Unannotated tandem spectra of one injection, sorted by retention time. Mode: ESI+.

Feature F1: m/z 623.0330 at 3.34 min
289.9318=4%, 331.9439=8%, 351.9521=7%, 393.9632=16%, 413.9724=8%, 415.9666=13%, 455.9830=14%, 457.9763=4%, 475.9894=15%, 477.9852=29%, 540.0039=78%, 541.0055=9%, 558.0142=24%, 623.0322=100%

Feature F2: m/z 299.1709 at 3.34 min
70.0333=8%, 86.0662=15%, 91.0255=10%, 93.0408=8%, 94.9947=14%, 95.0317=10%, 95.0578=9%, 97.0477=10%, 105.0435=14%, 107.0246=13%, 107.0581=15%, 111.0532=9%, 114.0773=8%, 119.0575=9%, 123.0554=13%, 128.0446=8%, 131.0616=10%, 132.0598=10%, 133.0762=13%, 143.0611=14%, 145.0778=14%, 149.0724=8%, 157.0799=17%, 164.0871=12%, 173.1104=9%, 182.0749=9%, 191.0910=8%, 200.1277=10%, 205.1501=11%, 206.1362=11%, 237.0940=11%, 279.0410=17%, 297.0520=8%, 297.1203=8%, 297.2014=9%, 299.1694=100%

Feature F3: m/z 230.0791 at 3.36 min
69.0269=3%, 82.0329=3%, 83.0296=3%, 91.0244=5%, 94.0236=5%, 97.0419=3%, 98.0316=5%, 99.9929=14%, 105.0416=4%, 109.0329=2%, 110.0456=3%, 117.0419=2%, 120.0550=2%, 123.0549=3%, 126.0279=3%, 127.0072=100%, 128.0110=6%, 130.0402=3%, 131.0600=3%, 141.0478=3%, 142.0496=3%, 143.0016=12%, 143.0598=7%, 145.0380=3%, 157.0771=4%, 158.0738=3%, 159.0957=5%, 170.1377=3%, 171.0567=4%, 172.9891=3%, 173.0478=3%, 185.1123=3%, 186.0862=6%, 207.0082=3%, 213.0853=11%, 228.1023=4%

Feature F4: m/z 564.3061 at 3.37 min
86.0651=2%, 120.0544=4%, 148.9908=4%, 156.0545=2%, 164.9871=4%, 184.0530=2%, 195.0804=2%, 207.0616=2%, 229.1364=2%, 263.1142=1%, 293.1987=2%, 317.1996=2%, 333.1984=2%, 335.2099=12%, 336.2143=2%, 345.1959=2%, 365.1040=1%, 371.1479=1%, 459.2246=10%, 460.2244=2%, 461.2396=37%, 462.2434=10%, 463.2396=3%, 475.2212=23%, 476.2209=7%, 477.2350=100%, 478.2383=24%, 479.2367=8%, 480.2282=2%, 505.2301=5%, 506.2377=2%, 518.3015=2%, 520.3110=3%, 561.2927=2%, 562.2878=5%, 564.3063=20%

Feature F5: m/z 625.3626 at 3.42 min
127.0073=1%, 145.0199=1%, 184.0699=1%, 185.0787=2%, 186.0858=2%, 293.1983=10%, 294.2014=2%, 331.9425=2%, 332.2082=1%, 360.2445=1%, 393.9620=3%, 413.9691=2%, 415.9660=2%, 419.2308=2%, 437.2450=1%, 455.9819=2%, 475.9901=3%, 477.9859=5%, 496.3172=5%, 497.3206=1%, 504.2858=1%, 540.0045=11%, 541.0059=3%, 558.0154=4%, 563.3615=3%, 581.3713=25%, 582.3747=10%, 583.3741=2%, 622.0289=100%, 623.0310=23%, 625.3618=3%

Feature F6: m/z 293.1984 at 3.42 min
79.0227=1%, 81.0024=1%, 81.0402=2%, 91.0252=2%, 93.0404=1%, 95.0199=3%, 95.0562=1%, 103.0257=2%, 105.0421=8%, 109.0734=1%, 117.0317=5%, 119.0591=2%, 120.0547=7%, 130.0401=12%, 132.0558=100%, 133.0596=11%, 135.0902=1%, 136.0508=2%, 138.1046=2%, 145.0771=1%, 150.0687=5%, 151.0891=24%, 152.0913=4%, 159.0954=1%, 161.0742=2%, 177.1059=2%, 178.0649=8%, 178.1030=3%, 203.0897=1%, 211.0918=1%, 231.0827=2%, 246.1721=2%, 259.0797=2%, 276.1842=1%, 277.0938=5%, 291.1924=1%

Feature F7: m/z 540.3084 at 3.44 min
99.0523=1%, 120.0544=1%, 127.0074=10%, 139.0881=3%, 145.0184=3%, 151.0889=2%, 153.0258=4%, 155.0845=2%, 185.0778=3%, 186.0862=1%, 197.1105=1%, 275.1473=2%, 293.1992=4%, 408.2068=2%, 419.2305=8%, 420.2322=2%, 421.2402=2%, 435.2273=1%, 437.2413=100%, 438.2443=28%, 439.2417=8%, 440.2444=2%, 453.2350=4%, 454.2411=1%, 463.2189=1%, 478.3038=2%, 480.3218=2%, 481.2321=3%, 494.3001=1%, 496.3160=62%, 497.3199=19%, 498.3285=13%, 499.3319=2%, 537.2914=1%, 537.3359=1%, 538.3187=2%

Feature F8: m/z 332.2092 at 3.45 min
84.0499=10%, 86.0659=10%, 103.0263=8%, 110.0430=14%, 119.0566=7%, 120.0537=10%, 121.0389=13%, 127.0062=10%, 130.0402=14%, 135.0619=7%, 137.0709=8%, 144.0564=12%, 154.1021=7%, 154.1365=29%, 173.0753=12%, 185.0782=9%, 198.0027=15%, 199.0063=9%, 199.0644=9%, 199.9956=7%, 200.0733=80%, 201.0765=17%, 214.1257=9%, 216.0860=11%, 227.0817=8%, 244.1206=8%, 245.0956=9%, 263.0990=7%, 266.0843=9%, 274.2042=18%, 275.1487=16%, 289.2111=14%, 292.2145=21%, 317.2104=9%, 318.1998=7%, 332.2080=100%

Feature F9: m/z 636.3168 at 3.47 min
99.0515=2%, 109.0737=2%, 130.0260=2%, 137.0730=1%, 139.0874=10%, 141.0681=1%, 145.0366=2%, 151.0889=19%, 152.0920=2%, 155.0838=8%, 159.0952=1%, 161.9997=8%, 173.0957=5%, 177.0118=5%, 177.1072=4%, 179.0282=19%, 180.0309=1%, 231.0270=1%, 233.0427=7%, 257.1753=1%, 275.1872=7%, 276.1911=2%, 291.0518=1%, 291.1820=1%, 293.1987=100%, 294.2025=20%, 295.2090=2%, 308.0793=20%, 309.0816=3%, 309.1950=2%, 310.0823=1%, 311.2075=2%, 386.2292=2%, 489.2589=3%, 543.2700=1%, 618.3030=2%

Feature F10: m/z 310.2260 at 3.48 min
80.0189=4%, 81.0392=2%, 82.0347=2%, 83.0543=2%, 95.0564=3%, 101.0316=2%, 102.0265=3%, 105.0431=2%, 108.0544=3%, 120.0553=2%, 121.0378=2%, 124.0887=2%, 138.1034=7%, 147.0914=2%, 148.0892=2%, 150.1048=2%, 164.1204=2%, 176.1229=2%, 182.1359=2%, 192.1191=8%, 193.1229=2%, 194.1350=3%, 210.1316=3%, 245.0903=2%, 264.1825=4%, 264.2162=10%, 274.2025=5%, 282.1958=2%, 282.2298=2%, 290.1980=3%, 292.2145=100%, 293.2177=17%, 294.1929=4%, 294.2234=4%, 308.2106=2%, 310.2258=67%

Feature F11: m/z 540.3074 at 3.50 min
86.0669=2%, 120.0556=2%, 127.0077=20%, 139.0864=3%, 145.0193=16%, 151.0891=3%, 155.0852=2%, 159.0695=3%, 175.0656=2%, 177.1047=2%, 184.0713=3%, 185.0786=14%, 186.0844=4%, 187.0861=2%, 211.1144=2%, 237.1326=2%, 293.1981=6%, 321.1557=2%, 419.2301=14%, 420.2369=4%, 435.2298=2%, 437.2408=73%, 438.2451=19%, 439.2427=7%, 453.2358=2%, 463.2206=2%, 478.3029=3%, 481.2341=4%, 494.3020=2%, 494.3562=2%, 496.3170=100%, 497.3194=31%, 498.3227=11%, 538.2666=2%, 538.3217=2%, 540.3150=6%

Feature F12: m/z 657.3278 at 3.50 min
86.0650=13%, 120.0576=13%, 159.0685=13%, 168.0632=44%, 185.0802=13%, 186.0888=14%, 211.1107=13%, 229.1386=12%, 231.0284=13%, 243.0658=11%, 266.1082=28%, 290.1989=26%, 295.2155=14%, 312.2400=49%, 313.2420=11%, 314.1414=16%, 320.1555=12%, 322.1714=100%, 323.1758=35%, 324.1852=16%, 330.2525=54%, 348.1876=10%, 352.2339=17%, 376.1883=15%, 393.2167=16%, 443.1911=17%, 468.2467=28%, 469.2497=13%, 515.2957=15%, 597.2932=21%, 598.3099=16%, 614.3821=13%, 615.3424=14%, 617.3536=11%, 654.3499=17%, 655.3257=13%

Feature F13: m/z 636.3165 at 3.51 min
86.0651=12%, 91.0241=9%, 110.0456=10%, 129.0757=11%, 139.0865=16%, 151.0905=23%, 155.0854=19%, 159.0686=15%, 162.0013=16%, 173.0981=11%, 177.0103=14%, 179.0273=25%, 185.0771=13%, 186.0893=12%, 263.1263=12%, 275.1839=10%, 277.2069=11%, 291.1796=16%, 293.1240=10%, 293.1977=100%, 294.2038=30%, 295.2143=12%, 308.0813=21%, 309.1945=10%, 310.1377=11%, 312.2455=14%, 330.2546=27%, 352.2326=12%, 437.2419=13%, 487.2382=10%, 515.2999=16%, 591.3757=10%, 633.3091=19%, 633.3556=16%, 634.2870=16%, 634.3361=23%

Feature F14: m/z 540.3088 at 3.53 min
120.0561=5%, 127.0074=23%, 139.0892=4%, 145.0198=15%, 151.0898=4%, 159.0704=5%, 184.0568=4%, 185.0779=14%, 186.0841=6%, 211.1183=3%, 249.1279=5%, 289.1238=5%, 293.1983=7%, 307.1549=3%, 380.2172=4%, 403.2337=6%, 419.2296=13%, 420.2306=4%, 421.2485=9%, 435.2272=3%, 435.2747=4%, 437.2413=100%, 438.2443=26%, 439.2382=5%, 453.2344=6%, 481.2312=4%, 494.3045=8%, 496.3175=98%, 496.3708=12%, 497.3192=34%, 497.3727=3%, 498.3298=32%, 499.3337=7%, 537.2744=4%, 537.3331=7%, 538.3086=6%

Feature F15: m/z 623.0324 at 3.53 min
331.9435=8%, 351.9505=5%, 353.9438=4%, 393.9633=13%, 413.9697=8%, 415.9671=9%, 455.9819=12%, 457.9805=4%, 475.9899=14%, 477.9842=25%, 540.0038=73%, 541.0085=7%, 558.0159=22%, 623.0317=100%

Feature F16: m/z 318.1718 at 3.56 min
94.9954=56%, 95.0566=10%, 105.0423=18%, 109.0750=20%, 113.0074=30%, 120.0546=14%, 121.0741=19%, 126.0010=27%, 127.0073=45%, 144.1141=46%, 145.0797=13%, 149.0714=10%, 151.0895=11%, 154.0670=9%, 155.0836=12%, 157.0795=11%, 159.1000=13%, 168.1163=11%, 170.0504=11%, 172.0928=10%, 175.0969=12%, 183.0599=10%, 185.0779=100%, 186.0857=24%, 187.0905=14%, 187.1288=12%, 212.0663=17%, 229.0712=17%, 235.1035=10%, 279.1586=24%, 300.1894=27%, 301.1580=24%, 303.1900=10%, 316.1457=15%, 316.1756=16%, 316.2122=22%

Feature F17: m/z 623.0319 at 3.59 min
289.9303=5%, 295.2116=4%, 331.9433=7%, 351.9500=6%, 353.9438=4%, 393.9634=13%, 413.9691=10%, 415.9669=8%, 455.9832=12%, 457.9763=4%, 475.9893=13%, 477.9852=28%, 540.0038=78%, 541.0081=9%, 558.0137=23%, 623.0316=100%

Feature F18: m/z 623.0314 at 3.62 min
289.9297=5%, 293.1996=12%, 294.2034=8%, 295.2085=6%, 331.9437=10%, 351.9485=4%, 353.9469=4%, 393.9615=13%, 395.9571=4%, 413.9696=9%, 415.9653=11%, 455.9812=16%, 475.9883=15%, 477.9850=31%, 540.0037=76%, 541.0067=9%, 558.0149=24%, 623.0315=100%

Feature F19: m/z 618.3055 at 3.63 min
145.0371=4%, 149.0729=6%, 151.0894=5%, 162.0003=7%, 163.0898=9%, 177.0123=11%, 179.0289=10%, 209.0990=21%, 210.1037=4%, 231.0263=6%, 233.0421=5%, 275.1864=13%, 293.1986=100%, 294.2030=19%, 295.2081=4%, 299.1299=16%, 308.0804=14%, 315.1635=6%, 325.1726=4%, 331.9449=4%, 333.1776=9%, 351.9500=5%, 368.2157=8%, 393.9617=11%, 413.9717=7%, 415.9665=8%, 453.2365=31%, 454.2390=10%, 455.9816=11%, 471.2481=12%, 475.9891=12%, 477.9857=21%, 525.2601=5%, 540.0043=55%, 541.0034=5%, 558.0152=17%

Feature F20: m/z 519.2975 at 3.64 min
139.0891=6%, 154.1109=6%, 176.1225=6%, 189.1191=18%, 191.0623=5%, 208.0877=7%, 234.1316=5%, 290.1967=9%, 291.2074=18%, 292.2114=6%, 293.1998=5%, 304.2018=5%, 371.2249=8%, 398.2181=6%, 416.2297=100%, 417.2338=26%, 418.2289=11%, 421.2474=13%, 429.2676=12%, 439.2691=5%, 456.2916=12%, 457.2935=6%, 464.2603=18%, 465.2468=15%, 466.2575=5%, 475.3067=35%, 476.3086=14%, 480.3197=7%, 482.2731=27%, 483.2759=13%, 484.2721=6%, 499.2939=5%, 500.2827=28%, 501.2862=10%, 516.2968=9%, 517.3060=32%

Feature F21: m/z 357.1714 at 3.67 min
84.0135=45%, 86.0679=13%, 95.0570=9%, 105.0420=10%, 107.0576=11%, 109.0463=9%, 111.0538=8%, 113.0060=16%, 123.0913=11%, 130.0250=63%, 137.0715=14%, 177.1064=9%, 182.0996=12%, 185.0811=11%, 186.0861=11%, 198.0900=14%, 198.1662=39%, 199.1708=11%, 200.0831=12%, 200.1069=9%, 211.0524=11%, 212.1461=9%, 251.1310=9%, 265.1330=21%, 292.2144=19%, 294.2327=11%, 295.2273=9%, 310.2252=25%, 318.2529=15%, 336.2629=90%, 337.2652=100%, 342.2542=30%, 343.1585=9%, 354.2735=62%, 355.1928=9%, 355.2738=83%

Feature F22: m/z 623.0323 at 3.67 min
277.2017=4%, 295.2148=21%, 296.2175=4%, 331.9453=7%, 351.9503=6%, 393.9636=14%, 413.9699=9%, 415.9655=10%, 455.9839=13%, 457.9773=5%, 475.9873=13%, 477.9868=27%, 540.0043=77%, 541.0096=10%, 558.0144=25%, 623.0327=100%

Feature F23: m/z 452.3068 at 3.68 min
83.0289=1%, 83.0550=3%, 86.0678=1%, 93.0410=1%, 95.0317=3%, 109.0737=1%, 110.0442=32%, 111.0511=4%, 112.0605=4%, 113.0446=1%, 121.0747=1%, 139.0510=1%, 149.1101=1%, 156.0544=36%, 157.0589=4%, 175.0745=1%, 251.1218=1%, 277.1786=1%, 284.1364=2%, 375.2945=1%, 388.2865=2%, 391.2859=5%, 392.2934=1%, 406.3002=35%, 407.3009=10%, 408.3120=5%, 409.3129=1%, 434.2957=2%, 434.3337=2%, 435.2841=1%, 435.3310=1%, 449.2515=1%, 449.2950=1%, 450.2871=1%, 450.3665=4%, 452.3069=100%

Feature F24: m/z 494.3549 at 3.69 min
83.0551=2%, 95.0314=19%, 111.0529=1%, 113.0439=27%, 114.0471=2%, 157.0636=1%, 251.1237=12%, 252.1272=2%, 391.2877=100%, 392.2913=28%, 393.2942=4%, 407.2831=3%, 435.2796=2%, 450.3634=74%, 451.3665=24%, 452.3692=4%, 494.3498=2%

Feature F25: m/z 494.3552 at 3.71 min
81.0398=1%, 95.0315=25%, 96.0344=2%, 107.0579=1%, 109.0740=3%, 111.0529=2%, 113.0444=34%, 114.0478=3%, 121.0757=1%, 135.0934=1%, 143.0610=1%, 145.0776=1%, 156.0587=1%, 159.0952=1%, 185.0771=1%, 251.1245=11%, 252.1267=2%, 283.1519=2%, 373.2786=1%, 389.2701=1%, 391.2878=100%, 392.2913=27%, 393.2516=1%, 393.2948=4%, 407.2832=4%, 408.2879=1%, 450.3639=67%, 451.3668=22%, 452.3722=4%, 456.2929=3%, 473.2821=1%, 474.3056=2%, 478.3051=2%, 479.2758=4%, 492.2944=2%, 492.3419=1%

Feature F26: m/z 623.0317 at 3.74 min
289.9310=5%, 331.9429=6%, 351.9518=5%, 393.9620=14%, 413.9726=9%, 415.9671=9%, 455.9839=15%, 457.9792=6%, 475.9908=15%, 477.9851=23%, 478.9830=4%, 540.0041=77%, 541.0083=8%, 558.0145=22%, 623.0316=100%

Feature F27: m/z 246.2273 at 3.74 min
70.0329=5%, 79.0203=1%, 81.0387=1%, 88.0463=10%, 89.0493=1%, 91.0242=1%, 94.9960=1%, 95.0305=1%, 102.0638=4%, 105.0430=1%, 106.0582=10%, 107.0202=1%, 107.0603=1%, 109.0380=2%, 110.0504=1%, 131.0239=1%, 132.0765=1%, 135.0525=1%, 137.0350=5%, 139.0252=1%, 145.0403=1%, 147.0594=1%, 151.1012=1%, 154.1073=1%, 169.0469=1%, 170.0761=2%, 172.0922=1%, 173.0983=1%, 184.1851=2%, 200.0916=1%, 202.1976=4%, 203.2004=1%, 228.2148=19%, 229.2194=2%, 244.1899=5%, 246.2275=100%

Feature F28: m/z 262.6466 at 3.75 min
93.0400=5%, 95.0242=4%, 95.0556=10%, 99.9936=4%, 105.0421=4%, 107.0576=6%, 109.0738=6%, 119.0584=4%, 121.0759=6%, 124.9897=5%, 127.0069=100%, 128.0113=5%, 129.0045=5%, 131.0608=5%, 133.0766=4%, 137.0720=6%, 145.0784=4%, 147.0956=5%, 151.0878=22%, 152.9876=12%, 153.9925=4%, 165.1068=5%, 170.0545=5%, 171.0016=35%, 171.0956=8%, 173.1111=6%, 185.0790=13%, 186.0858=55%, 187.0861=6%, 193.1418=6%, 202.0691=4%, 217.1037=10%, 221.0934=8%, 230.0798=27%, 249.2066=7%, 261.1137=6%

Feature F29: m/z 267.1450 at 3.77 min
79.0224=3%, 81.0395=12%, 91.0244=6%, 93.0410=7%, 95.0575=3%, 105.0424=6%, 106.0398=2%, 107.0585=8%, 109.0372=14%, 110.0427=3%, 111.0168=7%, 119.0594=5%, 125.0338=4%, 133.0759=5%, 135.0549=4%, 136.0359=2%, 137.0357=100%, 137.0711=3%, 138.0388=10%, 143.0620=4%, 145.0757=5%, 147.0579=3%, 147.0943=5%, 151.0539=3%, 157.0777=3%, 161.0749=3%, 163.0916=3%, 175.0905=4%, 175.1261=2%, 185.1132=6%, 195.0985=4%, 202.1400=4%, 203.1235=4%, 265.1603=3%, 265.2154=2%, 267.1415=4%

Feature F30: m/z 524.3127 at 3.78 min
95.0303=3%, 109.0732=4%, 127.0079=21%, 137.0720=11%, 145.0198=29%, 147.0142=2%, 184.0694=10%, 185.0778=40%, 186.0843=14%, 219.1575=3%, 230.0792=5%, 249.1445=3%, 263.1096=6%, 275.1891=3%, 281.1188=10%, 291.1038=3%, 293.1986=16%, 295.2140=6%, 309.1166=9%, 419.2294=46%, 419.2834=7%, 420.2335=15%, 421.2430=22%, 421.2945=3%, 422.2494=6%, 423.2506=3%, 435.2274=3%, 478.3053=100%, 479.3092=29%, 480.3180=28%, 481.3206=9%, 482.3214=3%, 521.3356=2%, 522.2711=2%, 522.3129=5%, 522.3498=7%

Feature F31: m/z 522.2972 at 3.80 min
127.0072=10%, 145.0194=15%, 184.0708=2%, 185.0774=1%, 186.0861=1%, 263.1068=4%, 281.1188=6%, 291.1038=4%, 309.1148=5%, 403.2345=4%, 419.2283=1%, 421.2457=87%, 422.2487=18%, 423.2478=3%, 437.2406=2%, 465.2381=2%, 478.3044=2%, 480.3212=100%, 481.3243=20%, 482.3213=3%

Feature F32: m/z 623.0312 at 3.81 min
155.0851=4%, 269.9240=4%, 277.2038=10%, 289.9326=5%, 295.2138=8%, 312.2415=5%, 331.9453=6%, 351.9497=5%, 353.2206=16%, 353.9455=4%, 354.2234=4%, 393.9637=16%, 413.9713=11%, 415.9644=11%, 455.9840=13%, 457.9761=4%, 475.9892=15%, 477.9845=27%, 478.9825=4%, 540.0037=76%, 541.0090=9%, 558.0149=21%, 623.0322=100%

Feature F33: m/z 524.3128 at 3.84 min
127.0071=17%, 128.0096=1%, 137.0715=1%, 139.0878=1%, 145.0195=21%, 146.0220=2%, 182.0723=2%, 184.0708=2%, 185.0784=6%, 186.0851=3%, 249.2062=1%, 263.1070=5%, 277.2034=2%, 281.1185=7%, 282.1223=1%, 291.1037=5%, 292.1068=1%, 295.2150=1%, 309.1151=7%, 310.1162=1%, 403.2352=5%, 404.2371=1%, 421.2458=84%, 422.2490=22%, 423.2464=6%, 437.2409=2%, 465.2386=1%, 478.3219=2%, 480.3213=100%, 481.3243=32%, 482.3229=9%, 483.3230=1%

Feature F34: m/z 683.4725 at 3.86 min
351.2052=10%, 352.2094=2%, 353.2205=100%, 354.2237=21%, 355.2289=4%, 369.1880=1%, 622.0250=2%

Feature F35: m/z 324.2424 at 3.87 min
93.0396=3%, 107.0578=5%, 109.0738=5%, 119.0595=2%, 123.0545=2%, 126.1023=3%, 135.0550=3%, 138.1030=24%, 139.1072=3%, 150.1051=5%, 153.0694=3%, 154.1012=3%, 161.1090=2%, 164.1225=3%, 166.1028=5%, 176.1225=2%, 217.1406=2%, 227.0670=3%, 246.2043=3%, 262.2037=4%, 264.1811=6%, 264.2164=8%, 272.1868=2%, 274.2042=5%, 287.1840=2%, 290.1990=17%, 291.1983=3%, 292.2145=100%, 293.2171=17%, 296.2105=3%, 296.2438=3%, 304.2161=4%, 306.2300=5%, 308.2131=2%, 322.2286=9%, 324.2419=79%

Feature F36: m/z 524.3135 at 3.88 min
120.0566=1%, 127.0070=11%, 128.0095=1%, 145.0198=11%, 147.0161=1%, 151.0889=1%, 182.0727=1%, 184.0690=2%, 185.0772=6%, 186.0850=3%, 194.0989=1%, 249.2043=1%, 263.1050=2%, 277.2045=3%, 281.1170=3%, 291.1045=2%, 293.1980=2%, 295.2148=2%, 309.1148=4%, 311.1278=1%, 403.2344=3%, 421.2457=60%, 422.2482=16%, 423.2473=5%, 424.2444=1%, 437.2396=2%, 465.2390=1%, 478.3160=2%, 480.3212=100%, 481.3244=33%, 482.3217=7%, 483.3225=1%, 506.3555=2%, 521.2931=1%, 522.3251=1%, 522.3456=1%

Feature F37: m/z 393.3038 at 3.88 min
95.0576=3%, 97.0359=2%, 105.0414=2%, 114.0752=2%, 120.0544=3%, 121.0747=2%, 130.0397=3%, 147.0952=3%, 149.0830=16%, 150.0888=4%, 151.0976=4%, 221.1135=2%, 267.1561=3%, 277.1764=9%, 278.1635=5%, 290.1995=3%, 292.2171=3%, 306.2391=2%, 307.2249=2%, 331.2253=2%, 333.2422=2%, 348.2558=5%, 357.2825=3%, 373.2394=3%, 373.2729=5%, 374.2611=2%, 375.2925=100%, 376.2949=24%, 377.2663=3%, 377.2996=5%, 378.2489=2%, 379.2856=9%, 391.2054=4%, 391.2547=11%, 391.2850=16%, 393.3038=63%

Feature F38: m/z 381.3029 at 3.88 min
94.9954=8%, 107.0592=7%, 113.0074=6%, 119.0584=8%, 120.0527=12%, 125.0684=5%, 135.0635=6%, 137.0824=24%, 154.1373=10%, 161.1083=5%, 163.0990=6%, 185.0779=7%, 222.2043=6%, 224.1447=5%, 251.1328=5%, 265.1773=16%, 277.1732=5%, 304.2146=5%, 311.2348=9%, 338.2583=12%, 345.2802=11%, 346.2670=5%, 347.2623=6%, 361.2429=29%, 361.2752=35%, 362.2257=5%, 362.2560=5%, 362.2757=5%, 363.2185=10%, 363.2930=100%, 364.2915=23%, 365.2704=6%, 379.1991=5%, 379.2518=28%, 379.2871=84%, 381.3027=43%

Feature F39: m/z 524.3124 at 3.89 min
127.0069=15%, 137.0721=1%, 145.0195=16%, 263.1072=6%, 277.2037=1%, 281.1191=8%, 282.1234=2%, 291.1031=6%, 292.1060=1%, 309.1159=9%, 310.1187=2%, 403.2345=5%, 404.2371=1%, 421.2460=91%, 422.2490=26%, 423.2469=7%, 424.2477=1%, 437.2415=3%, 465.2368=2%, 480.3213=100%, 481.3242=31%, 482.3228=8%, 483.3264=2%, 524.3123=3%

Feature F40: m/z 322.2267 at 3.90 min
122.0339=3%, 123.0423=2%, 136.0515=4%, 137.0588=1%, 147.0942=1%, 150.0678=1%, 178.1017=2%, 179.1104=10%, 180.1161=2%, 190.1039=1%, 192.1192=3%, 193.1236=1%, 206.1370=2%, 262.2025=13%, 263.2066=2%, 265.1643=1%, 290.1991=70%, 291.2019=13%, 292.2090=2%, 302.2349=1%, 320.2473=7%, 322.2267=100%

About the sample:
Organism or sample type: Clitocybe odora
Acquired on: impact HD
Study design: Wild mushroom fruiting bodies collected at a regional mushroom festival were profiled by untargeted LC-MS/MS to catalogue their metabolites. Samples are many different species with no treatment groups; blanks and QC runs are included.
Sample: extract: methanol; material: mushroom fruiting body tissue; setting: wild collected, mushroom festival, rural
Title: Mount Pisgah Mushrooms 2019 Samples
Keywords: Mushrooms, Mount Pisgah
